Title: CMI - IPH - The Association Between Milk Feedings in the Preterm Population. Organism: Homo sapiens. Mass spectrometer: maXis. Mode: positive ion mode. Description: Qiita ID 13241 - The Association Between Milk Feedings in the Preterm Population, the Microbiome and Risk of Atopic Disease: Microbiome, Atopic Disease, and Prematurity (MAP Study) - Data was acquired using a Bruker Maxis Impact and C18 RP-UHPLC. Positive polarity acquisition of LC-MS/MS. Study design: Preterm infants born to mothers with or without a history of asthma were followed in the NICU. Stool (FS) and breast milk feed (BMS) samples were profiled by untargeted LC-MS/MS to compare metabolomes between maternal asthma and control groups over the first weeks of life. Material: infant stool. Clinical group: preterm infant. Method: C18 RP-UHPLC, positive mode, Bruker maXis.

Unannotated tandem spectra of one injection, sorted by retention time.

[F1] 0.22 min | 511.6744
Abundant [> 30 %]:
365.1054
Less abundant [5–30 %]:
366.1095
Low abundance [≤ 5 %]:
347.0942 / 331.1006 / 367.1092 / 203.0526 / 185.0424 / 305.0847

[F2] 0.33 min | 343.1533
Abundant [> 30 %]:
105.0333 / 163.0752
Less abundant [5–30 %]:
121.0642 / 86.0961 / 164.0798 / 249.0320 / 174.9896 / 106.0368 / 163.0277
Low abundance [≤ 5 %]:
84.0812 / 91.0559

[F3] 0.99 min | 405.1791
Abundant [> 30 %]:
217.0746 / 245.0694 / 199.0645 / 235.0851
Less abundant [5–30 %]:
263.0793 / 227.0590 / 181.0543 / 218.0786 / 125.0949 / 105.0362 / 246.0705 / 200.0671 / 143.1066 / 163.0740

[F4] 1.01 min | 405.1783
Abundant [> 30 %]:
217.0744 / 199.0637 / 245.0705 / 181.0531 / 263.0782 / 235.0873
Less abundant [5–30 %]:
105.0331 / 233.0799 / 125.0953 / 183.0984 / 218.0757 / 200.0684 / 227.0540 / 341.1614

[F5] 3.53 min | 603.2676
Abundant [> 30 %]:
415.1628 / 263.0794 / 245.0689
Less abundant [5–30 %]:
416.1649 / 227.0584 / 264.0823 / 281.0895 / 433.1725
Low abundance [≤ 5 %]:
246.0730 / 417.1655 / 365.1359 / 181.0482 / 265.0817

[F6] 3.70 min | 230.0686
Abundant [> 30 %]:
105.0330 / 149.0585 / 197.0108 / 215.0213 / 179.0005 / 160.9899
Less abundant [5–30 %]:
77.0384 / 165.9928 / 106.0372 / 184.0031 / 150.0621
Low abundance [≤ 5 %]:
147.9826 / 163.0266 / 202.0133

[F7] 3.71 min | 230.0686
Abundant [> 30 %]:
105.0330 / 215.0212 / 149.0589 / 179.0006 / 197.0109 / 160.9898
Less abundant [5–30 %]:
77.0382 / 165.9924 / 147.9819 / 184.0022 / 163.0270
Low abundance [≤ 5 %]:
202.0131 / 150.0617 / 106.0358

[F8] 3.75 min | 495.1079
Abundant [> 30 %]:
267.0528 / 285.0633 / 215.0215 / 197.0103 / 303.0285 / 179.0006 / 249.0417
Less abundant [5–30 %]:
181.0474 / 160.9906 / 285.0189 / 268.0566 / 233.0766 / 283.1525 / 286.0665

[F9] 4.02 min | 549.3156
Abundant [> 30 %]:
337.1032
Less abundant [5–30 %]:
338.1059 / 233.0763 / 89.0589 / 133.0854
Low abundance [≤ 5 %]:
177.1119 / 323.1410 / 339.1123 / 365.1367 / 105.0323 / 102.0667 / 234.0792 / 221.1333 / 249.1449

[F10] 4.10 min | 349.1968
Abundant [> 30 %]:
349.1964
Less abundant [5–30 %]:
347.1783 / 197.0081 / 105.0327 / 202.1043 / 333.2061 / 215.0214

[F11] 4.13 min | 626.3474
Abundant [> 30 %]:
623.0288
Less abundant [5–30 %]:
624.0297 / 626.3457 / 541.0075 / 559.0155
Low abundance [≤ 5 %]:
622.0250 / 337.1041 / 542.0086 / 478.9854 / 540.0024 / 476.9947 / 477.9851

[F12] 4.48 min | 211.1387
Abundant [> 30 %]:
105.0329 / 149.0588
Less abundant [5–30 %]:
114.0893 / 154.0721 / 95.0487 / 77.0379 / 105.0711
Low abundance [≤ 5 %]:
138.1285 / 70.0648 / 93.0704 / 98.0583 / 119.0856 / 106.0377 / 107.0847

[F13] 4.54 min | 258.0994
Abundant [> 30 %]:
105.0330 / 215.0212
Less abundant [5–30 %]:
160.9893 / 163.0740 / 197.0112 / 179.0008
Low abundance [≤ 5 %]:
106.0360 / 164.0782 / 112.9893 / 229.0360 / 202.0124 / 95.0487 / 216.0242 / 77.0384

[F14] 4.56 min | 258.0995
Abundant [> 30 %]:
105.0327 / 163.0744
Less abundant [5–30 %]:
215.0222 / 178.9998 / 197.0116 / 160.9897
Low abundance [≤ 5 %]:
105.0694 / 85.0285 / 216.0242 / 180.0031 / 184.0032 / 106.0361 / 119.0840 / 191.0606

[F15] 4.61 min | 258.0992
Abundant [> 30 %]:
105.0329 / 215.0206 / 197.0101 / 178.9997 / 160.9896
Less abundant [5–30 %]:
163.0740 / 198.0134 / 165.9919 / 184.0031 / 106.0355 / 180.0046
Low abundance [≤ 5 %]:
202.0133 / 147.9816 / 191.0577

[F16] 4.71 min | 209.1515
Abundant [> 30 %]:
105.0326 / 149.0580
Less abundant [5–30 %]:
77.0377 / 138.1277 / 133.1008 / 183.1488
Low abundance [≤ 5 %]:
123.0776 / 98.0581 / 154.0728 / 91.0524 / 95.0488 / 95.0844

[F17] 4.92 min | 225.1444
Abundant [> 30 %]:
209.0097 / 190.9996 / 207.0313 / 123.0795
Less abundant [5–30 %]:
169.0335 / 211.0055 / 105.0318 / 210.0099 / 191.9987 / 197.0104 / 149.0586 / 119.0841 / 196.9706 / 194.9927

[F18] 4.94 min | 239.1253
Abundant [> 30 %]:
105.0329
Less abundant [5–30 %]:
163.0751 / 106.0373 / 95.0474 / 123.0783
Low abundance [≤ 5 %]:
139.0038 / 131.0015 / 81.0696 / 121.0624 / 133.1016 / 77.0411

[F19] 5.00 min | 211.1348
Abundant [> 30 %]:
105.0330 / 149.0579
Less abundant [5–30 %]:
91.0535 / 154.0726 / 70.0647 / 114.0921 / 98.0577 / 97.0640 / 77.0380 / 138.1297 / 183.1521 / 81.0324 / 98.9750
Low abundance [≤ 5 %]:
150.0619

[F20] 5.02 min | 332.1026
Abundant [> 30 %]:
149.0583
Less abundant [5–30 %]:
105.0327 / 140.0134 / 177.0281 / 150.0619
Low abundance [≤ 5 %]:
147.1148 / 130.9999 / 93.0684 / 332.1032 / 83.0487 / 197.0093 / 149.0932 / 139.0743

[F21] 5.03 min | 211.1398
Abundant [> 30 %]:
105.0325 / 149.0587
Less abundant [5–30 %]:
211.1422 / 154.0719 / 150.0635 / 123.0797 / 77.0387 / 98.0576 / 114.0921 / 106.0364 / 70.0655 / 91.0558 / 95.0491 / 105.0691

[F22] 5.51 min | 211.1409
Abundant [> 30 %]:
105.0326 / 149.0587
Less abundant [5–30 %]:
154.0724 / 138.1259 / 123.0804 / 77.0388 / 131.0009 / 81.0690 / 70.0639 / 95.0486 / 183.1465 / 133.0992
Low abundance [≤ 5 %]:
106.0355

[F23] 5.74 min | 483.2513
Abundant [> 30 %]:
483.2520
Less abundant [5–30 %]:
239.1222 / 295.1501 / 267.1195 / 125.0940 / 261.1062 / 157.0161 / 139.0041 / 245.1352 / 273.1690 / 211.0896 / 240.1248 / 197.0110 / 175.0242

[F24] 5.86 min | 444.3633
Abundant [> 30 %]:
444.3633 / 85.0277
Less abundant [5–30 %]:
367.2798 / 144.1001 / 123.0398 / 265.2492 / 86.0314
Low abundance [≤ 5 %]:
95.0847 / 369.1869 / 97.1008 / 368.2800 / 157.0162 / 255.1558 / 269.1711

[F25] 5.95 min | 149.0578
Abundant [> 30 %]:
105.0323
Less abundant [5–30 %]:
77.0382 / 149.0576 / 95.0485 / 106.0359

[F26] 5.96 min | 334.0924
Abundant [> 30 %]:
149.0578 / 105.0323
Less abundant [5–30 %]:
197.0098 / 215.0201 / 178.9993 / 150.0611 / 160.9891
Low abundance [≤ 5 %]:
106.0357

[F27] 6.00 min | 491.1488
Abundant [> 30 %]:
334.0923 / 149.0579 / 105.0324 / 475.1019
Less abundant [5–30 %]:
371.0764 / 215.0202 / 476.1049 / 389.0865 / 197.0103 / 285.0612 / 150.0614 / 178.9992 / 267.0513 / 335.0954

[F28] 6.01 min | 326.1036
Abundant [> 30 %]:
149.0580 / 105.0327
Less abundant [5–30 %]:
150.0609 / 199.0440 / 181.0318 / 225.0584 / 201.0423 / 303.0686 / 106.0348 / 197.0071 / 200.0437
Low abundance [≤ 5 %]:
95.0485 / 215.0209

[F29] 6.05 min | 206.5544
Abundant [> 30 %]:
105.0322 / 197.0100 / 178.9999 / 160.9874
Less abundant [5–30 %]:
184.0019 / 77.0366 / 147.9823 / 165.9940 / 106.0345 / 198.0154 / 161.9907
Low abundance [≤ 5 %]:
94.0622

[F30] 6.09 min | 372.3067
Abundant [> 30 %]:
149.0574 / 85.0276 / 372.3069 / 105.0323
Less abundant [5–30 %]:
144.0987 / 313.2342
Low abundance [≤ 5 %]:
211.2020 / 150.0619 / 86.0312

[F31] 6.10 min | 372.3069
Abundant [> 30 %]:
149.0577 / 85.0276 / 372.3064
Less abundant [5–30 %]:
105.0320 / 313.2330 / 144.0994 / 150.0624
Low abundance [≤ 5 %]:
211.2033 / 215.0203

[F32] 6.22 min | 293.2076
Abundant [> 30 %]:
293.2067
Less abundant [5–30 %]:
151.1092 / 121.0622 / 160.9909 / 105.0316 / 95.0516 / 237.1439 / 165.1284 / 95.0836
Low abundance [≤ 5 %]:
177.1242 / 197.0104 / 83.0848 / 179.0001 / 215.0175

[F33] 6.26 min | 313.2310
Abundant [> 30 %]:
149.0576 / 105.0324
Less abundant [5–30 %]:
313.2307 / 293.2081
Low abundance [≤ 5 %]:
150.0596 / 106.0358 / 294.2104 / 93.0693 / 174.9885

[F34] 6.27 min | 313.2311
Abundant [> 30 %]:
149.0578 / 105.0319
Less abundant [5–30 %]:
293.2072 / 313.2318
Low abundance [≤ 5 %]:
294.2126 / 150.0615 / 95.0848 / 106.0363 / 137.0948 / 139.0054

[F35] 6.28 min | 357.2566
Abundant [> 30 %]:
357.2560
Less abundant [5–30 %]:
105.0311 / 275.1509 / 163.0722 / 293.1614
Low abundance [≤ 5 %]:
119.0828 / 157.0158 / 239.1257 / 171.0324 / 149.0106 / 257.1397 / 130.9994 / 139.0037 / 81.0683

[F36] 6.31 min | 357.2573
Abundant [> 30 %]:
357.2552
Less abundant [5–30 %]:
257.1391 / 275.1468 / 239.1293 / 123.0797 / 215.0188 / 163.0720 / 105.0320
Low abundance [≤ 5 %]:
293.1610 / 99.0439 / 107.0844 / 95.0843 / 157.0141 / 323.2343

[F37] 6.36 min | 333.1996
Abundant [> 30 %]:
149.0578 / 105.0321
Less abundant [5–30 %]:
150.0614 / 333.1981 / 317.1746 / 331.1796 / 163.0723 / 215.0185
Low abundance [≤ 5 %]:
331.3281

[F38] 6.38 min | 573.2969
Abundant [> 30 %]:
313.2695
Less abundant [5–30 %]:
314.2732 / 155.0082 / 98.9827
Low abundance [≤ 5 %]:
109.0998 / 239.2338 / 337.1021 / 261.0348 / 315.2778 / 335.0683 / 261.1056 / 365.1293 / 173.0199 / 85.1005

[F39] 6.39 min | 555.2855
Abundant [> 30 %]:
155.0087 / 313.2695
Less abundant [5–30 %]:
98.9824 / 337.0984 / 109.1001 / 251.1254 / 123.0414 / 239.2329 / 314.2742 / 237.1110 / 209.0755 / 329.1967 / 195.0954 / 239.1208

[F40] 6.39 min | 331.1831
Abundant [> 30 %]:
149.0583
Less abundant [5–30 %]:
105.0322 / 150.0632 / 119.0469 / 163.0734 / 157.0140 / 311.1845 / 137.0981
Low abundance [≤ 5 %]:
106.0861 / 329.1967

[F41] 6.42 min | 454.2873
Abundant [> 30 %]:
313.2693
Less abundant [5–30 %]:
314.2717 / 282.2762 / 155.0089
Low abundance [≤ 5 %]:
98.9826 / 239.2323 / 283.2783 / 123.0398 / 173.0181 / 311.1809 / 315.2752 / 179.0680 / 209.0776

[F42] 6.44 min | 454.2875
Abundant [> 30 %]:
313.2697
Less abundant [5–30 %]:
314.2730 / 282.2767 / 155.0075 / 123.0411 / 283.2790 / 209.0776
Low abundance [≤ 5 %]:
195.0967 / 138.0412 / 95.0863 / 181.0807 / 311.1772 / 109.0988 / 405.1606

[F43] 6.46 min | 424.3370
Abundant [> 30 %]:
85.0278 / 424.3372
Less abundant [5–30 %]:
144.0985 / 109.0997 / 95.0849 / 123.0796 / 155.0810 / 123.1153 / 139.1075 / 175.0249 / 335.1836
Low abundance [≤ 5 %]:
121.0597 / 135.1134 / 283.1848

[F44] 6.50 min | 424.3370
Abundant [> 30 %]:
85.0279 / 424.3357
Less abundant [5–30 %]:
335.1869 / 144.1006 / 353.1944 / 95.0849 / 105.0328 / 317.1737 / 86.0309 / 109.0991 / 81.0697 / 161.1316 / 121.0987 / 215.0216

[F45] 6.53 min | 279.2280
Abundant [> 30 %]:
81.0689 / 95.0840 / 109.1002 / 121.0993 / 93.0685 / 67.0536
Less abundant [5–30 %]:
79.0536 / 135.1145 / 131.0830 / 145.0986 / 215.0184 / 160.9873 / 91.0540 / 197.0099

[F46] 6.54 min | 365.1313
Abundant [> 30 %]:
365.1304
Less abundant [5–30 %]:
105.0317
Low abundance [≤ 5 %]:
163.0728 / 197.0094 / 106.0357 / 179.0005 / 215.0192 / 160.9886 / 164.0749 / 107.0364 / 216.0180 / 77.0375 / 198.0142

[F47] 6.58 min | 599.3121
Abundant [> 30 %]:
339.2841
Less abundant [5–30 %]:
340.2880 / 155.0077 / 265.2485 / 98.9829
Low abundance [≤ 5 %]:
261.0333 / 261.1053 / 365.1291 / 95.0846 / 121.0992 / 173.0182 / 135.1134 / 341.2882 / 247.2388

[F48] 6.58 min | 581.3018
Abundant [> 30 %]:
155.0079 / 339.2857
Less abundant [5–30 %]:
265.2480 / 365.1291 / 98.9821 / 337.1016 / 109.0996 / 340.2863 / 317.0567 / 237.1117 / 135.1145 / 195.0941 / 121.0991 / 107.0831

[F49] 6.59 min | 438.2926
Abundant [> 30 %]:
266.2802
Less abundant [5–30 %]:
267.2848 / 284.2888 / 155.0680 / 420.2835 / 139.0047
Low abundance [≤ 5 %]:
181.0797 / 438.2904 / 123.0417 / 364.2549 / 105.0321 / 155.0078 / 365.2581 / 193.0836

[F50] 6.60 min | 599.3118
Abundant [> 30 %]:
339.2852
Less abundant [5–30 %]:
340.2881 / 155.0084 / 265.2495 / 365.1311 / 261.0341
Low abundance [≤ 5 %]:
135.1151 / 98.9828 / 341.2918 / 247.2388 / 123.0408 / 337.0984 / 261.1046 / 109.0987

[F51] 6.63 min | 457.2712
Abundant [> 30 %]:
457.2711
Less abundant [5–30 %]:
105.0325 / 454.1865 / 149.0553 / 123.0376
Low abundance [≤ 5 %]:
137.0566 / 97.0625 / 295.0699 / 255.1165 / 79.0540 / 181.0805 / 123.0789 / 178.9989 / 165.0893

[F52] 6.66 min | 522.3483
Abundant [> 30 %]:
184.0704
Less abundant [5–30 %]:
104.1055 / 522.3480 / 105.0321 / 365.1324 / 163.0735 / 339.2843 / 185.0737
Low abundance [≤ 5 %]:
86.0956 / 124.9978 / 504.3355 / 503.1305 / 258.1069 / 399.1064

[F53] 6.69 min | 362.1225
Abundant [> 30 %]:
105.0319 / 163.0726
Less abundant [5–30 %]:
215.0191 / 197.0086 / 106.0354 / 178.9986 / 164.0760 / 160.9880

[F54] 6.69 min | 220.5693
Abundant [> 30 %]:
105.0320 / 215.0189 / 178.9988 / 197.0088 / 160.9888
Less abundant [5–30 %]:
165.9896 / 184.0026 / 106.0336 / 147.9796 / 77.0375 / 216.0220 / 202.0149 / 153.9893 / 95.0470

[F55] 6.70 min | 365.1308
Abundant [> 30 %]:
365.1301
Less abundant [5–30 %]:
105.0319 / 163.0722 / 215.0188 / 243.0939
Low abundance [≤ 5 %]:
197.0092 / 178.9986 / 106.0351 / 160.9880 / 104.9986 / 198.0120 / 164.0753 / 216.0244 / 180.0020

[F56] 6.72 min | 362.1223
Abundant [> 30 %]:
105.0320 / 163.0727
Less abundant [5–30 %]:
215.0188 / 197.0091 / 164.0764 / 106.0354 / 178.9992
Low abundance [≤ 5 %]:
160.9884 / 104.9987 / 243.0948

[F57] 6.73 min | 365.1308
Abundant [> 30 %]:
365.1300
Less abundant [5–30 %]:
105.0321 / 243.0948
Low abundance [≤ 5 %]:
104.9988 / 163.0725 / 215.0192 / 106.0351 / 178.9984 / 197.0096 / 160.9866 / 164.0746 / 216.0234 / 244.0980 / 73.0271

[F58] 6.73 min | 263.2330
Abundant [> 30 %]:
95.0844 / 81.0691 / 133.0986 / 109.0995 / 93.0688 / 147.1146 / 91.0527 / 263.2333 / 105.0686 / 121.0988 / 245.2219 / 119.0842
Less abundant [5–30 %]:
107.0844 / 135.1152

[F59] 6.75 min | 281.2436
Abundant [> 30 %]:
95.0843 / 133.0990 / 81.0692 / 109.0995 / 105.0685 / 119.0836 / 147.1146 / 83.0851 / 107.0840 / 121.0991 / 97.1001 / 161.1293 / 135.1141 / 93.0689

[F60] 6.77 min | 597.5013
Abundant [> 30 %]:
263.2323 / 245.2223 / 365.1313 / 281.2429 / 97.1000
Less abundant [5–30 %]:
111.1155 / 264.2359 / 193.1556 / 163.1456 / 175.1456 / 151.1089 / 161.1302 / 149.1294 / 165.1248
